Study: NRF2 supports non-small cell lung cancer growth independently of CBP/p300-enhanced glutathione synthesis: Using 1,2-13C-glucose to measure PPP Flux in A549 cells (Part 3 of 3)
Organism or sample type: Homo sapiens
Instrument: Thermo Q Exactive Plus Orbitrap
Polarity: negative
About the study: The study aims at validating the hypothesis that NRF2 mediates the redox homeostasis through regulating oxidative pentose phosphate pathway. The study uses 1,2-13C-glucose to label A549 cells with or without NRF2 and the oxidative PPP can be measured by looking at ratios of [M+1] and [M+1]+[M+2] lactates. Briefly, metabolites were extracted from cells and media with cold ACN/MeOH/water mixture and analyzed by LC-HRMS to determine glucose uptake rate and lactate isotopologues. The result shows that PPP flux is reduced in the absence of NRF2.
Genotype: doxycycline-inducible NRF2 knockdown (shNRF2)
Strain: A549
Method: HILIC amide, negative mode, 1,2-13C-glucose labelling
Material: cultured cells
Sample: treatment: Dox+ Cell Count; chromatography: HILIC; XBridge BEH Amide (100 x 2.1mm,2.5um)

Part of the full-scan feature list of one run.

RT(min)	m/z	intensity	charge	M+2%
2.32	180.840	5.4e5	-	-
2.32	95.983	4.6e5	-	-
2.32	84.950	4.1e5	-	-
2.32	330.149	3.7e5	-	-
2.32	258.135	3.6e5	-	-
2.33	245.034	1.8e6	-	-
2.33	207.029	1.6e6	1	-
2.33	96.921	1.6e6	-	-
2.33	250.072	1.2e6	1	33
2.33	514.350	1.0e6	1	-
2.33	279.039	8.9e5	-	-
2.33	176.843	8.7e5	-	-
2.33	247.031	6.4e5	-	-
2.33	213.017	4.5e5	-	-
2.33	123.901	2.2e6	-	-
2.33	135.894	2.0e6	-	-
2.33	122.975	1.5e6	-	-
2.33	137.986	1.4e6	-	-
2.33	96.968	1.3e6	-	-
2.33	176.961	4.6e5	-	-
2.33	280.042	4.0e5	-	-
2.33	266.998	3.8e5	-	-
2.33	281.036	3.4e5	-	-
2.34	379.201	3.2e6	1	32
2.34	439.212	9.0e5	1	-
2.34	325.213	8.0e5	-	-
2.34	150.024	5.5e5	-	-
2.34	112.014	4.5e5	-	-
2.34	173.967	3.4e5	-	-
2.34	94.949	3.0e5	-	-
2.34	112.050	2.6e6	-	-
2.34	168.066	4.1e5	-	-
2.34	305.010	4.8e5	-	-
2.35	61.017	3.3e6	-	-
2.35	135.970	1.1e6	-	-
2.35	82.953	9.6e5	-	-
2.35	173.003	3.5e5	-	-
2.35	148.027	1.7e6	-	-
2.35	115.014	1.5e6	-	-
2.35	303.013	1.2e6	-	-
2.35	278.975	7.7e5	-	-
2.35	302.066	6.4e5	-	-
2.35	242.961	6.3e5	-	-
2.35	259.095	5.9e5	-	-
2.35	371.105	5.1e5	-	-
2.35	134.896	4.9e5	-	-
2.35	188.092	3.5e5	-	-
2.35	398.104	3.4e5	-	-
2.35	300.067	3.2e5	-	-
2.35	303.069	3.1e5	-	-
2.36	249.970	5.7e5	-	-
2.36	275.982	4.9e5	-	-
2.36	301.052	3.4e5	-	-
2.36	101.023	3.4e5	-	-
2.37	210.931	9.1e5	-	-
2.37	222.990	5.2e5	-	-
2.37	135.894	1.8e6	-	-
2.37	276.978	1.8e6	-	-
2.37	275.036	5.8e5	-	-
2.38	115.014	2.7e6	1	-
2.38	208.934	2.2e6	-	-
2.38	144.044	1.3e6	-	-
2.38	178.843	7.0e5	-	-
2.38	125.899	6.8e5	-	-
2.38	187.060	5.6e5	-	-
2.38	356.915	4.9e5	-	-
2.38	189.038	4.5e5	-	-
2.38	250.981	3.8e5	-	-
2.38	277.978	3.7e5	-	-
2.38	61.017	3.1e6	-	-
2.39	193.997	4.5e5	-	-
2.40	122.975	1.1e6	-	-
2.40	313.909	3.3e5	-	-
2.40	281.055	6.2e5	1	-
2.41	183.015	4.0e5	-	-
2.42	190.054	3.4e6	-	-
2.42	251.945	7.7e5	-	-
2.42	248.987	6.1e5	-	-
2.42	312.908	1.3e6	-	-
2.42	192.060	6.0e5	-	-
2.42	302.928	4.9e5	1	-
2.42	286.912	4.3e5	-	-
2.42	249.100	4.0e5	-	-
2.43	253.942	5.7e5	-	-
2.43	162.041	6.1e5	-	-
2.43	236.928	3.4e5	-	-
2.45	191.057	3.7e5	-	-
2.45	276.932	9.5e5	-	-
2.46	252.941	3.1e6	-	-
2.46	135.894	1.6e6	-	-
2.46	141.016	5.6e5	-	-
2.46	311.912	3.5e5	-	-
2.46	136.891	4.4e6	-	-
2.47	330.919	2.4e6	1	44
2.47	258.921	2.1e6	-	-
2.47	197.957	1.9e6	-	-
2.47	257.925	5.8e5	-	-
2.47	300.968	4.3e5	-	-
2.48	200.950	5.4e5	-	-
2.48	123.901	1.4e6	-	-
2.48	176.038	7.3e5	1	-
2.49	234.931	9.0e5	-	-
2.49	247.050	5.8e5	-	-
2.49	125.899	4.7e5	-	-
2.49	216.964	3.3e5	-	-
2.49	136.891	4.0e6	-	-
2.49	254.938	1.2e6	-	-
2.49	329.923	7.0e5	-	-
2.49	314.905	5.6e5	-	-
2.49	259.921	4.1e5	-	-
2.50	380.906	4.2e5	-	-
2.50	233.934	3.3e5	-	-
2.50	78.958	5.6e5	-	-
2.51	199.953	8.4e5	-	-
2.51	125.899	4.8e5	-	-
2.51	248.845	3.9e5	-	-
2.53	123.901	1.4e6	-	-
2.54	61.017	2.1e6	-	-
2.54	346.872	4.3e6	-	-
2.54	348.870	3.1e6	1	-
2.54	222.090	8.3e5	-	-
2.54	471.943	6.0e5	-	-
2.54	164.835	6.0e5	-	-
2.55	257.939	5.0e6	-	-
2.55	160.841	1.8e6	-	-
2.55	162.838	1.6e6	-	-
2.56	60.016	5.0e6	-	-
2.58	357.835	3.1e6	-	-
2.58	355.838	2.9e6	-	-
2.58	259.936	1.6e6	-	-
2.58	359.833	9.7e5	-	-
2.58	339.229	8.9e5	1	-
2.58	480.909	3.7e5	-	-
2.58	136.862	1.6e6	-	-
2.59	172.097	4.3e6	-	-
2.59	173.045	8.2e5	-	-
2.59	135.894	1.6e6	-	-
2.59	90.018	1.6e6	-	-
2.59	116.927	8.9e5	-	-
2.59	208.074	6.4e5	1	-
2.60	60.016	4.7e6	-	-
2.60	114.030	2.4e6	1	-
2.60	99.925	4.7e5	-	-
2.60	232.924	5.5e5	-	-
2.61	286.912	3.9e5	-	-
2.61	97.003	1.7e6	-	-
2.61	173.100	4.4e5	-	-
2.61	303.002	3.3e5	-	-
2.62	193.013	1.3e6	-	-
2.62	158.033	3.3e5	-	-
2.62	163.006	8.1e5	-	-
2.63	135.894	1.5e6	-	-
2.63	195.010	4.3e5	-	-
2.63	226.028	3.1e5	-	-
2.63	123.901	1.1e6	-	-
2.63	328.998	4.8e5	1	-
2.64	136.891	4.2e6	-	-
2.64	114.030	2.7e6	-	-
2.64	97.003	1.6e6	1	5
2.64	224.028	2.2e6	-	-
2.64	207.013	1.3e6	-	-
2.64	251.094	6.4e5	-	-
2.64	147.046	5.5e5	-	-
2.64	206.017	3.6e5	-	-
2.64	226.023	4.0e5	-	-
2.64	249.099	3.5e5	-	-
2.65	137.891	5.2e5	-	-
2.65	125.899	4.5e5	-	-
2.66	157.027	9.5e5	-	-
2.66	181.071	3.8e5	-	-
2.66	159.024	3.5e5	-	-
2.67	106.040	3.9e6	-	-
2.67	162.838	1.8e6	-	-
2.67	160.841	1.7e6	-	-
2.67	197.807	1.4e6	-	-
2.67	60.016	1.1e6	-	-
2.67	195.810	1.0e6	-	-
2.67	359.833	6.5e5	-	-
2.67	199.804	6.4e5	-	-
2.67	83.024	4.5e5	-	-
2.67	131.035	4.1e5	-	-
2.67	145.051	3.5e5	-	-
2.67	164.835	4.7e5	-	-
2.69	60.016	1.5e6	-	-
2.70	123.901	7.5e5	-	-
2.71	106.040	1.3e6	-	-
2.71	125.899	3.1e5	-	-
2.71	60.016	3.8e6	-	-
2.71	90.018	9.8e5	-	-
2.71	174.963	3.6e5	-	-
2.72	61.017	1.6e6	-	-
2.72	61.987	1.5e6	-	-
2.72	136.891	3.7e6	-	-
2.74	108.901	1.9e6	-	-
2.74	110.898	1.2e6	-	-
2.75	106.040	2.1e6	-	-
2.75	65.013	1.3e6	-	-
2.75	83.024	3.7e5	-	-
2.75	107.035	3.4e5	-	-
2.76	136.891	3.8e6	-	-
